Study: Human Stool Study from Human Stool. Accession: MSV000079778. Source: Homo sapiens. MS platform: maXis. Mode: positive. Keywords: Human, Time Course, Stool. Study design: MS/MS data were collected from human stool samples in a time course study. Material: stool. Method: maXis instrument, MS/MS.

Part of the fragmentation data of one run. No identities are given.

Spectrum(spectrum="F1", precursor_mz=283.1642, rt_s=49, msms=[
    (283.1638, 100),
    (183.1110, 48),
    (136.0759, 47),
    (146.0609, 34),
    (220.0999, 28),
    (203.0787, 27),
    (152.0596, 27),
    (165.1014, 27),
    (119.0477, 27),
    (154.0492, 25),
    (118.0627, 24),
    (146.0999, 24),
    (180.0664, 22),
    (194.1204, 22),
    (110.0689, 21),
    (281.1579, 20),
    (159.1065, 20),
    (162.0523, 20),
    (148.0706, 19),
    (148.1059, 19),
    (151.0413, 18),
    (136.0368, 18),
    (180.1013, 18),
    (265.1523, 18),
    (156.0788, 17),
    (164.0686, 17),
    (191.0784, 17),
    (106.0634, 17)
])

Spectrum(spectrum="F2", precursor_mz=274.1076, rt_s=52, msms=[
    (274.1049, 100),
    (259.0810, 82),
    (216.0644, 24),
    (260.0863, 17),
    (230.1174, 17),
    (149.0604, 16),
    (215.0913, 15),
    (258.0754, 15),
    (148.0768, 14),
    (183.0616, 14),
    (185.0611, 13),
    (164.0647, 13),
    (213.0773, 13),
    (152.0747, 13),
    (178.0997, 12),
    (272.1341, 12),
    (129.1014, 11),
    (216.0932, 11),
    (153.0674, 11),
    (226.0485, 11),
    (201.0755, 10),
    (112.0889, 10),
    (244.0608, 10),
    (162.0549, 10),
    (202.0908, 10),
    (190.0913, 10),
    (110.0656, 10),
    (120.0760, 9)
])

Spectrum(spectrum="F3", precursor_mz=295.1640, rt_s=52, msms=[
    (295.1605, 100),
    (149.1091, 60),
    (177.1006, 56),
    (120.0795, 47),
    (161.1071, 41),
    (195.1138, 39),
    (136.0747, 34),
    (207.1080, 29),
    (137.0566, 29),
    (197.0395, 28),
    (110.0743, 26),
    (162.0526, 26),
    (250.1443, 25),
    (166.0868, 25),
    (96.0419, 24),
    (193.0961, 24),
    (134.0838, 23),
    (109.0772, 23),
    (293.1527, 23),
    (234.0721, 22),
    (280.1561, 22),
    (111.0420, 21),
    (94.0654, 21),
    (178.0868, 21),
    (139.0857, 20),
    (237.1200, 20),
    (179.1097, 20),
    (129.0997, 19)
])

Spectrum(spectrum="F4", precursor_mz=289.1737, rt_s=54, msms=[
    (289.1748, 100),
    (101.0603, 40),
    (100.0724, 17),
    (120.0793, 17),
    (271.1038, 17),
    (146.0890, 17),
    (189.1223, 17),
    (123.0433, 16),
    (186.0756, 15),
    (149.0588, 14),
    (154.0858, 14),
    (244.0887, 14),
    (114.0586, 14),
    (142.0869, 13),
    (188.1078, 13),
    (196.0659, 13),
    (91.0537, 13),
    (159.0938, 13),
    (200.0894, 13),
    (241.0745, 13),
    (218.0963, 13),
    (107.0492, 12),
    (118.0867, 12),
    (245.1339, 12),
    (171.0759, 12),
    (229.1091, 12),
    (145.0796, 12),
    (215.0867, 12)
])

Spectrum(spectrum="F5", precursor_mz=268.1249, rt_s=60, msms=[
    (120.0807, 100),
    (148.1124, 75),
    (151.0828, 53),
    (176.1089, 49),
    (161.0789, 42),
    (181.0475, 42),
    (250.1040, 39),
    (134.0977, 35),
    (152.0776, 34),
    (123.0434, 33),
    (162.0856, 32),
    (132.0796, 32),
    (122.0633, 32),
    (168.0943, 32),
    (183.1479, 32),
    (158.0979, 31),
    (206.0833, 31),
    (149.0622, 30),
    (140.0736, 30),
    (252.1344, 29),
    (178.0852, 29),
    (110.0711, 28),
    (192.0956, 28),
    (181.9868, 28),
    (180.0562, 28),
    (211.1398, 28),
    (135.0901, 27),
    (139.0511, 27)
])

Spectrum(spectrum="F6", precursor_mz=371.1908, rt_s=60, msms=[
    (371.1934, 100),
    (120.0855, 48),
    (199.1834, 42),
    (198.1126, 40),
    (195.0113, 37),
    (146.0641, 32),
    (369.2023, 31),
    (178.0863, 30),
    (353.1781, 28),
    (369.1667, 28),
    (307.0769, 28),
    (194.1187, 27),
    (127.0488, 27),
    (223.1021, 26),
    (268.1240, 26),
    (97.0266, 26),
    (356.1477, 26),
    (241.0948, 25),
    (266.1480, 25),
    (211.1117, 24),
    (194.9702, 23),
    (229.1288, 23),
    (159.0704, 23),
    (110.0733, 23),
    (251.1168, 23),
    (263.1391, 22),
    (188.0682, 22),
    (210.0840, 22)
])

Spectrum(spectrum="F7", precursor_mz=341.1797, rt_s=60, msms=[
    (341.1801, 100),
    (196.1012, 28),
    (339.1751, 26),
    (323.1738, 25),
    (256.1075, 25),
    (238.1125, 21),
    (339.1393, 20),
    (179.0935, 20),
    (134.0983, 20),
    (239.1410, 18),
    (113.0707, 17),
    (163.1208, 17),
    (179.1180, 17),
    (121.0888, 16),
    (178.0834, 16),
    (137.0363, 15),
    (322.1744, 15),
    (236.0176, 15),
    (188.0693, 15),
    (138.0622, 15),
    (139.0405, 14),
    (175.1219, 14),
    (184.0628, 14),
    (156.0702, 14),
    (179.0689, 14),
    (209.0984, 14),
    (181.0507, 14),
    (263.1440, 13)
])

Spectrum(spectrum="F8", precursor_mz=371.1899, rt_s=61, msms=[
    (371.1938, 100),
    (369.1730, 28),
    (353.1778, 23),
    (188.0693, 23),
    (110.0676, 22),
    (369.1480, 21),
    (328.1248, 20),
    (268.1405, 19),
    (177.0438, 18),
    (353.1432, 18),
    (248.1715, 18),
    (309.1483, 17),
    (247.1323, 17),
    (167.0810, 17),
    (153.0013, 16),
    (158.0490, 16),
    (255.1139, 16),
    (195.0689, 15),
    (190.0943, 15),
    (228.0967, 15),
    (242.1323, 14),
    (130.0486, 14),
    (148.0714, 14),
    (187.0828, 14),
    (134.0934, 14),
    (212.0645, 14),
    (134.0625, 14),
    (291.0777, 14)
])

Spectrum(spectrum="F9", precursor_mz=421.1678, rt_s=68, msms=[
    (188.0669, 100),
    (136.0748, 64),
    (146.0598, 60),
    (205.0973, 55),
    (421.1697, 55),
    (231.1133, 55),
    (140.0689, 42),
    (132.1008, 37),
    (120.0794, 37),
    (197.0679, 36),
    (289.1414, 33),
    (186.0903, 33),
    (249.1246, 33),
    (349.2109, 32),
    (376.1782, 32),
    (405.1690, 32),
    (419.1867, 30),
    (419.2165, 30),
    (147.0632, 29),
    (159.0806, 28),
    (418.1952, 28),
    (304.1168, 28),
    (145.0637, 28),
    (246.1353, 28),
    (130.0550, 27),
    (130.0850, 27),
    (260.1287, 27),
    (129.0996, 27)
])

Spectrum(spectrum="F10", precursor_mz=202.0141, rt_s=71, msms=[
    (118.0638, 100),
    (146.0593, 85),
    (143.0723, 66),
    (144.0806, 29),
    (132.0814, 29),
    (142.0638, 24),
    (170.0575, 21),
    (159.0903, 21),
    (117.0564, 18),
    (130.0652, 18),
    (115.0549, 17),
    (91.0567, 16),
    (188.0702, 16),
    (160.9864, 14),
    (140.0514, 12),
    (142.9811, 11),
    (155.0613, 10),
    (129.0328, 10),
    (139.0768, 9),
    (170.9792, 9),
    (145.0667, 9),
    (178.9960, 8),
    (174.0591, 7),
    (168.0823, 7),
    (150.0957, 7),
    (200.0072, 7),
    (58.0643, 6),
    (155.0899, 6)
])

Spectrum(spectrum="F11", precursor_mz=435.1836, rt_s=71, msms=[
    (435.1819, 100),
    (188.0679, 57),
    (136.0721, 29),
    (144.0825, 28),
    (262.1247, 24),
    (120.0797, 22),
    (180.1376, 22),
    (140.0660, 21),
    (180.0799, 21),
    (146.0576, 19),
    (223.0929, 19),
    (170.0620, 19),
    (173.1275, 19),
    (173.0943, 18),
    (129.0996, 18),
    (359.0857, 18),
    (242.1183, 17),
    (133.0557, 17),
    (205.0909, 17),
    (227.0681, 17),
    (184.0984, 16),
    (236.1123, 16),
    (156.1114, 16),
    (226.0952, 16),
    (249.0635, 16),
    (292.1121, 16),
    (198.0800, 15),
    (204.1070, 15)
])

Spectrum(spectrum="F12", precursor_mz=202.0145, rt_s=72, msms=[
    (146.0587, 100),
    (118.0649, 88),
    (115.0540, 62),
    (160.9863, 58),
    (143.0746, 58),
    (117.0537, 55),
    (144.0798, 46),
    (170.0585, 42),
    (130.0655, 32),
    (179.0014, 30),
    (132.0802, 28),
    (159.0922, 25),
    (160.0426, 20),
    (142.0620, 18),
    (114.9826, 18),
    (155.0640, 17),
    (188.0699, 14),
    (167.0454, 13),
    (156.0817, 13),
    (179.9973, 13),
    (144.0455, 12),
    (154.1408, 12),
    (98.9504, 12),
    (193.0135, 12),
    (128.0481, 12),
    (170.9854, 11),
    (88.0626, 11),
    (200.0017, 11)
])

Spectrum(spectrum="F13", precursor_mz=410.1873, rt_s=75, msms=[
    (136.0763, 100),
    (188.0705, 38),
    (120.0812, 38),
    (266.1252, 28),
    (235.1157, 27),
    (234.0672, 27),
    (316.1321, 24),
    (110.0717, 24),
    (168.0700, 23),
    (252.0870, 23),
    (162.0516, 22),
    (327.0061, 22),
    (199.1034, 22),
    (269.1290, 22),
    (205.0940, 22),
    (218.0846, 22),
    (111.0461, 21),
    (165.0519, 21),
    (184.0540, 21),
    (183.1110, 21),
    (322.1383, 20),
    (145.0774, 20),
    (348.1771, 20),
    (202.0565, 20),
    (408.1790, 20),
    (231.0394, 19),
    (119.0486, 19),
    (100.1285, 19)
])

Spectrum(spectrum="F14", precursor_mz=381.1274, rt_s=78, msms=[
    (120.0794, 100),
    (173.1268, 83),
    (230.0795, 79),
    (146.0615, 59),
    (144.0773, 59),
    (136.0754, 45),
    (110.0668, 45),
    (202.0842, 44),
    (184.0763, 43),
    (201.1269, 43),
    (116.0677, 41),
    (156.0823, 39),
    (197.0806, 38),
    (308.1075, 38),
    (172.0749, 37),
    (160.0762, 37),
    (96.0400, 36),
    (130.0608, 35),
    (224.0929, 32),
    (184.1016, 31),
    (192.0960, 31),
    (137.0649, 29),
    (207.1081, 29),
    (129.0652, 29),
    (251.1622, 29),
    (276.1157, 29),
    (159.0883, 29),
    (214.0800, 29)
])

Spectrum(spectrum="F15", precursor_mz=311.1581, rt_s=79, msms=[
    (311.1599, 100),
    (195.0655, 79),
    (111.0566, 59),
    (211.1069, 59),
    (180.0267, 44),
    (223.0684, 42),
    (178.9994, 35),
    (112.0774, 35),
    (221.1264, 34),
    (222.0753, 34),
    (152.0689, 33),
    (255.1280, 33),
    (167.0786, 33),
    (223.1243, 32),
    (309.1767, 29),
    (165.0956, 29),
    (223.0943, 28),
    (254.0996, 28),
    (136.0433, 27),
    (190.0888, 27),
    (268.1288, 27),
    (156.0674, 27),
    (207.0896, 27),
    (140.0722, 27),
    (201.0974, 27),
    (181.0749, 25),
    (269.1541, 25),
    (180.0653, 25)
])

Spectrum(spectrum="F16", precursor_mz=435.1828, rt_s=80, msms=[
    (435.1808, 100),
    (361.1429, 53),
    (290.1446, 30),
    (287.1106, 26),
    (169.0600, 26),
    (205.0965, 25),
    (187.1016, 25),
    (207.0821, 24),
    (269.1052, 24),
    (433.2122, 24),
    (217.0908, 23),
    (139.0531, 23),
    (308.0906, 22),
    (362.1407, 22),
    (188.0713, 21),
    (146.0560, 21),
    (186.1153, 21),
    (260.0948, 21),
    (261.0914, 20),
    (345.1151, 20),
    (192.0301, 20),
    (130.0654, 19),
    (344.1302, 19),
    (189.0994, 19),
    (403.2074, 19),
    (418.1469, 18),
    (418.1971, 18),
    (159.0820, 17)
])

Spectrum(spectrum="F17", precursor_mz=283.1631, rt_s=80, msms=[
    (283.1630, 100),
    (183.1105, 48),
    (184.1145, 8),
    (120.0793, 6),
    (101.0599, 6),
    (165.1040, 6),
    (181.0985, 6),
    (137.1049, 5),
    (182.0773, 5),
    (281.1535, 4),
    (199.0831, 4),
    (176.1030, 4),
    (160.0510, 4),
    (209.1296, 3),
    (239.1389, 3),
    (203.0767, 3),
    (221.1344, 3),
    (162.0502, 3),
    (96.0418, 3),
    (221.1123, 3),
    (131.0796, 3),
    (136.0768, 3),
    (208.0617, 3),
    (122.0629, 3),
    (166.0818, 3),
    (226.0983, 3),
    (110.0665, 3),
    (216.0825, 3)
])

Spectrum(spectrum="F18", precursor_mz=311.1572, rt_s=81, msms=[
    (211.1057, 100),
    (195.0653, 59),
    (164.0671, 57),
    (120.0805, 53),
    (311.1593, 47),
    (189.0897, 45),
    (146.0586, 42),
    (180.0254, 40),
    (111.0579, 39),
    (101.0594, 38),
    (124.0360, 34),
    (190.0872, 33),
    (250.1091, 33),
    (192.1000, 32),
    (267.1310, 31),
    (136.0761, 31),
    (149.0587, 30),
    (233.1226, 29),
    (188.1055, 26),
    (202.0530, 26),
    (167.0757, 26),
    (166.0497, 25),
    (207.1436, 25),
    (223.0728, 25),
    (166.0890, 25),
    (208.0967, 24),
    (191.0732, 24),
    (183.9995, 23)
])

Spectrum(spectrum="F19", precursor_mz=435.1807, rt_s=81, msms=[
    (435.1811, 100),
    (187.1073, 20),
    (179.0690, 18),
    (361.1465, 17),
    (176.1073, 16),
    (265.0921, 16),
    (268.0941, 15),
    (173.1281, 15),
    (433.2340, 15),
    (187.0843, 15),
    (162.0912, 14),
    (188.0719, 13),
    (287.1094, 13),
    (311.1070, 13),
    (362.1354, 13),
    (173.0901, 13),
    (201.1175, 12),
    (158.0745, 12),
    (148.0773, 12),
    (297.1382, 12),
    (138.9430, 12),
    (244.1233, 12),
    (306.1053, 12),
    (418.2103, 12),
    (159.0892, 12),
    (215.1436, 11),
    (287.9757, 11),
    (201.0892, 11)
])

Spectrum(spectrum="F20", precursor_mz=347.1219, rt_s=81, msms=[
    (167.0793, 100),
    (136.0723, 56),
    (273.1220, 51),
    (129.1028, 35),
    (285.1362, 33),
    (345.1674, 33),
    (163.0346, 30),
    (230.1125, 29),
    (332.2194, 26),
    (115.0527, 25),
    (139.0889, 25),
    (207.1108, 24),
    (231.0824, 24),
    (246.1071, 23),
    (201.1184, 23),
    (202.0922, 23),
    (163.0984, 22),
    (185.0866, 22),
    (213.1080, 22),
    (175.1185, 21),
    (199.0803, 21),
    (176.0717, 21),
    (256.0956, 21),
    (165.0498, 21),
    (177.0552, 20),
    (152.0759, 20),
    (232.0983, 20),
    (198.1139, 20)
])

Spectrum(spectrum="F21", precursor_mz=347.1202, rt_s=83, msms=[
    (167.0792, 100),
    (256.0954, 55),
    (285.1353, 46),
    (216.0693, 40),
    (156.1031, 40),
    (273.1241, 31),
    (153.0714, 25),
    (182.0789, 25),
    (301.1186, 25),
    (214.0867, 24),
    (163.0318, 24),
    (168.0858, 24),
    (239.1425, 24),
    (196.1035, 23),
    (332.1133, 23),
    (138.0939, 23),
    (303.1284, 22),
    (202.0798, 22),
    (137.0544, 21),
    (230.0908, 21),
    (136.0744, 20),
    (150.0935, 20),
    (151.0883, 20),
    (241.1426, 20),
    (220.1130, 20),
    (166.0806, 19),
    (251.1047, 19),
    (286.1370, 19)
])

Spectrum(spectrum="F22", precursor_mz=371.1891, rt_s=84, msms=[
    (371.1914, 100),
    (136.0730, 22),
    (112.0729, 21),
    (208.0972, 16),
    (209.1025, 16),
    (137.0611, 12),
    (265.0938, 12),
    (134.0958, 11),
    (326.1453, 11),
    (310.0999, 11),
    (271.1343, 10),
    (156.0778, 10),
    (269.1707, 10),
    (199.0691, 9),
    (120.0797, 9),
    (122.0204, 9),
    (295.1508, 9),
    (130.0504, 9),
    (189.0584, 9),
    (207.1137, 9),
    (237.1270, 9),
    (196.0857, 9),
    (261.1368, 9),
    (197.1331, 9),
    (129.0987, 9),
    (369.2006, 9),
    (356.0946, 9),
    (209.0793, 9)
])

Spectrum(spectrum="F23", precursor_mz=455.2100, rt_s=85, msms=[
    (223.0689, 100),
    (195.0753, 85),
    (116.0692, 28),
    (245.1101, 26),
    (161.0755, 24),
    (294.1438, 24),
    (166.0553, 23),
    (196.0809, 20),
    (224.0745, 19),
    (109.0685, 18),
    (156.0785, 17),
    (437.1942, 17),
    (452.2242, 17),
    (436.1571, 15),
    (186.0924, 15),
    (268.1070, 15),
    (237.1149, 15),
    (230.1091, 15),
    (187.0672, 15),
    (228.1339, 15),
    (258.1341, 14),
    (209.1152, 14),
    (185.1662, 14),
    (226.1032, 13),
    (453.1943, 12),
    (295.1323, 12),
    (276.1384, 12),
    (221.0960, 12)
])

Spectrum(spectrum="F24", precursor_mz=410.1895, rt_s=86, msms=[
    (136.0745, 100),
    (165.0534, 43),
    (251.1393, 32),
    (408.1736, 29),
    (223.0529, 26),
    (247.1349, 26),
    (249.1570, 26),
    (199.0766, 25),
    (120.0798, 24),
    (137.0783, 23),
    (217.1087, 22),
    (229.1193, 22),
    (235.1045, 22),
    (217.0539, 21),
    (297.1120, 21),
    (338.1666, 21),
    (154.0580, 21),
    (182.0777, 21),
    (128.0681, 20),
    (241.0680, 19),
    (228.1030, 19),
    (130.1189, 19),
    (266.1187, 19),
    (241.1048, 18),
    (333.1359, 18),
    (193.0797, 18),
    (249.1210, 18),
    (408.2550, 17)
])

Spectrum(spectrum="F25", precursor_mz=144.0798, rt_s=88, msms=[
    (115.0546, 100),
    (144.0784, 75),
    (117.0577, 70),
    (142.0620, 36),
    (128.0514, 31),
    (127.0570, 19),
    (104.0486, 14),
    (47.0719, 13),
    (109.0087, 12),
    (91.0552, 12),
    (101.0372, 11),
    (77.0534, 10),
    (102.0407, 9),
    (110.0468, 9),
    (123.0435, 9),
    (112.0135, 9),
    (125.1026, 9),
    (100.1143, 9),
    (118.0683, 8),
    (126.9659, 8),
    (129.0597, 7),
    (116.0504, 6)
])

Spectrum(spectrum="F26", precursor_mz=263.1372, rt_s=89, msms=[
    (120.0796, 100),
    (103.0541, 36),
    (162.0886, 33),
    (136.0723, 31),
    (134.0584, 29),
    (170.0609, 28),
    (176.0709, 27),
    (231.0753, 24),
    (170.0906, 23),
    (171.0976, 23),
    (218.0730, 23),
    (202.0880, 23),
    (115.0506, 22),
    (229.0959, 22),
    (145.0717, 21),
    (175.0902, 21),
    (119.0712, 21),
    (129.0650, 21),
    (148.0795, 21),
    (165.0961, 21),
    (105.0306, 21),
    (204.0844, 20),
    (146.0594, 20),
    (162.0564, 20),
    (246.1261, 20),
    (191.0876, 19),
    (176.1012, 19),
    (242.0683, 18)
])

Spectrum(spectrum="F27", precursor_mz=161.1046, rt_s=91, msms=[
    (144.0790, 100),
    (143.0724, 44),
    (115.0541, 32),
    (117.0684, 27),
    (127.0536, 20),
    (145.0820, 18),
    (129.0568, 17),
    (128.0496, 14),
    (116.0520, 13),
    (103.0543, 12),
    (146.0585, 11),
    (145.0632, 11),
    (142.0663, 10),
    (118.0684, 9),
    (61.9421, 8),
    (63.0483, 7),
    (144.0428, 7),
    (107.0728, 7),
    (97.9728, 7),
    (155.0586, 7),
    (124.9892, 6),
    (64.0831, 6),
    (100.0188, 6),
    (104.0557, 6),
    (146.0819, 6),
    (90.0450, 6),
    (113.9679, 6),
    (142.8192, 6)
])

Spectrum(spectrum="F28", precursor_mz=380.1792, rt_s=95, msms=[
    (120.0799, 100),
    (378.1170, 35),
    (136.0763, 33),
    (219.1462, 28),
    (213.0891, 25),
    (170.0626, 23),
    (317.1455, 22),
    (144.0809, 19),
    (136.0425, 19),
    (230.0870, 18),
    (174.0930, 18),
    (334.1306, 17),
    (116.0697, 17),
    (219.0980, 16),
    (233.1075, 16),
    (153.0723, 16),
    (199.0759, 16),
    (202.0790, 16),
    (212.0691, 16),
    (220.1213, 15),
    (287.0052, 15),
    (213.0688, 14),
    (315.1609, 14),
    (149.0709, 14),
    (129.0666, 14),
    (220.1517, 14),
    (335.1982, 14),
    (103.0538, 13)
])

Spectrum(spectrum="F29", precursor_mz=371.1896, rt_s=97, msms=[
    (371.1912, 100),
    (134.0966, 27),
    (206.1108, 25),
    (136.0791, 23),
    (369.1982, 21),
    (209.1339, 20),
    (239.1091, 18),
    (230.0783, 17),
    (159.0839, 16),
    (258.0956, 15),
    (243.1311, 15),
    (189.0616, 14),
    (124.0798, 14),
    (213.0873, 14),
    (107.0729, 14),
    (199.1785, 14),
    (147.1124, 14),
    (279.0521, 13),
    (177.0569, 13),
    (271.1398, 13),
    (187.0657, 13),
    (369.2445, 13),
    (191.0806, 13),
    (269.1483, 13),
    (273.1213, 12),
    (237.1561, 12),
    (333.0838, 12),
    (369.1550, 12)
])

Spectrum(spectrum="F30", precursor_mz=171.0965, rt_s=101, msms=[
    (160.0726, 100),
    (146.0578, 84),
    (117.0567, 71),
    (118.0625, 52),
    (161.0771, 50),
    (91.0584, 34),
    (130.0658, 33),
    (159.0635, 29),
    (147.0577, 29),
    (109.0670, 25),
    (131.9346, 22),
    (110.0490, 21),
    (155.0725, 21),
    (93.0577, 21),
    (102.0489, 21),
    (143.0833, 21),
    (156.0866, 21),
    (119.0667, 20),
    (116.0547, 20),
    (95.0199, 19),
    (151.9718, 19),
    (154.9834, 19),
    (112.0095, 19),
    (131.0638, 18),
    (162.0555, 18),
    (166.0705, 18),
    (133.0534, 18),
    (136.1087, 18)
])
